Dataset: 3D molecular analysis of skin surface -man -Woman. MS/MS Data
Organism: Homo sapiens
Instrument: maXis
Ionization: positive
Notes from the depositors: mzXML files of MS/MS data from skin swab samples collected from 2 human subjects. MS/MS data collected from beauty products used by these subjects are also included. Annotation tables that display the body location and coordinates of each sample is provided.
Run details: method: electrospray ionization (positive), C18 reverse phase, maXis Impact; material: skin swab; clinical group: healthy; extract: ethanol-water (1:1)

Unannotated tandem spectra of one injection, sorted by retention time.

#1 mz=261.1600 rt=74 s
m/z | Intensity
:--- | :---
132.102 | 100
244.119 | 51
130.053 | 26
155.125 | 26
210.955 | 23
220.083 | 22
133.105 | 22
223.056 | 22
241.020 | 21
120.023 | 21
231.113 | 20
189.957 | 19
210.207 | 19
243.088 | 19
199.156 | 19
214.088 | 19
157.020 | 18
227.164 | 18
226.960 | 17
213.193 | 17
227.122 | 17
170.127 | 17
181.882 | 16
198.114 | 16
174.127 | 16
188.070 | 16
215.083 | 16
118.054 | 15

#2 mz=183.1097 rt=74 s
m/z | Intensity
:--- | :---
181.072 | 100
97.964 | 37
159.971 | 37
115.012 | 33
166.996 | 33
124.046 | 30
155.073 | 29
165.088 | 28
124.093 | 25
96.042 | 17

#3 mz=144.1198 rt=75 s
m/z | Intensity
:--- | :---
107.090 | 100
125.097 | 61
115.029 | 56
90.871 | 48
125.070 | 44
91.076 | 27
103.003 | 13

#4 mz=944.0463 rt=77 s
m/z | Intensity
:--- | :---
343.214 | 100
758.691 | 94
339.119 | 86
809.948 | 82
791.534 | 80
198.090 | 74
618.883 | 74
849.122 | 74
841.790 | 71
478.983 | 69
671.854 | 69
674.860 | 69
697.867 | 67
852.855 | 61
407.835 | 53
524.885 | 53
631.037 | 53
768.204 | 53
548.111 | 49
517.941 | 45
795.907 | 45
533.896 | 39
448.677 | 37
907.820 | 33
198.113 | 31
421.720 | 26
360.009 | 12
865.086 | 10

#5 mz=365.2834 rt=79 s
m/z | Intensity
:--- | :---
271.018 | 100
232.019 | 87
304.204 | 82
277.160 | 73
207.072 | 71
263.003 | 69
282.162 | 66
132.081 | 65
327.256 | 60
116.917 | 58
345.219 | 58
244.990 | 55
285.279 | 55
305.104 | 55
177.972 | 53
255.979 | 53
279.168 | 50
305.139 | 50
363.317 | 50
245.066 | 29
273.083 | 29
131.074 | 27
152.165 | 26
323.147 | 23
282.914 | 8

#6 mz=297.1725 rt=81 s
m/z | Intensity
:--- | :---
177.086 | 100
237.126 | 75
238.905 | 44
239.136 | 42
211.074 | 42
90.097 | 37
236.108 | 35
281.052 | 34
166.082 | 33
183.098 | 33
219.197 | 33
237.075 | 33
238.127 | 31
159.049 | 31
191.177 | 30
239.246 | 27
295.137 | 26
133.089 | 25
149.173 | 24
259.253 | 24
176.824 | 22
258.241 | 16
257.245 | 14
144.007 | 11
178.950 | 11
147.184 | 10

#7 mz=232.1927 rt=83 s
m/z | Intensity
:--- | :---
230.127 | 100
230.038 | 87
146.039 | 81
147.921 | 75
113.962 | 72
117.042 | 72
124.972 | 70
181.995 | 66
199.077 | 64
140.981 | 61
201.036 | 60
230.210 | 60
192.992 | 57
158.958 | 54
193.925 | 51
230.155 | 45
203.186 | 43
217.107 | 40
159.046 | 37
207.028 | 30

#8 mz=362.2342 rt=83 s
m/z | Intensity
:--- | :---
199.059 | 100
272.984 | 58
239.237 | 53
316.091 | 52
200.064 | 51
233.166 | 48
116.105 | 47
232.074 | 42
343.195 | 40
324.034 | 39
203.011 | 38
303.292 | 38
341.149 | 37
271.946 | 36
210.990 | 35
251.245 | 34
319.195 | 34
251.086 | 33
360.319 | 30
250.085 | 27
343.148 | 25
271.080 | 15

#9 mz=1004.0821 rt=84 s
m/z | Intensity
:--- | :---
943.990 | 100
674.503 | 50
213.015 | 38
448.900 | 38
327.022 | 36
640.767 | 35
704.897 | 35
945.017 | 33
828.482 | 30
944.807 | 30
674.291 | 28
652.817 | 26
309.167 | 25
826.089 | 23
807.723 | 22
822.724 | 21
883.130 | 20
947.764 | 13
937.390 | 12
674.337 | 11
970.221 | 10
423.962 | 5

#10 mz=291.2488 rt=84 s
m/z | Intensity
:--- | :---
160.135 | 100
160.062 | 22
145.874 | 20
142.120 | 19
255.123 | 18
280.996 | 16
195.093 | 16
229.019 | 15
175.939 | 15
161.133 | 14
273.221 | 14
288.281 | 14
189.029 | 14
199.058 | 14
205.089 | 14
105.069 | 13
289.218 | 13
184.103 | 12
275.271 | 12
235.167 | 10
160.192 | 7
229.118 | 7
116.099 | 5
159.119 | 4

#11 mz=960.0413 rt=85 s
m/z | Intensity
:--- | :---
177.179 | 100
873.470 | 100
383.087 | 95
495.056 | 95
693.081 | 95
835.531 | 90
459.157 | 88
600.720 | 88
732.958 | 88
859.866 | 83
483.952 | 78
662.863 | 78
879.668 | 76
958.036 | 71
239.090 | 68
462.015 | 68
475.119 | 63
841.097 | 63
842.957 | 63
384.101 | 59
749.510 | 41
745.044 | 37
923.096 | 37
610.116 | 12

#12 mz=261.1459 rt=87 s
m/z | Intensity
:--- | :---
132.103 | 100
244.113 | 92
161.081 | 55
188.064 | 52
110.072 | 51
158.079 | 49
198.111 | 49
213.998 | 49
220.085 | 49
244.169 | 48
107.043 | 47
173.003 | 47
133.107 | 46
170.011 | 46
243.128 | 46
159.094 | 44
245.128 | 43
163.034 | 42
207.123 | 42
217.988 | 42
237.051 | 42
145.963 | 40
221.087 | 39
201.110 | 38
223.026 | 38
225.150 | 38
130.999 | 36
216.103 | 36
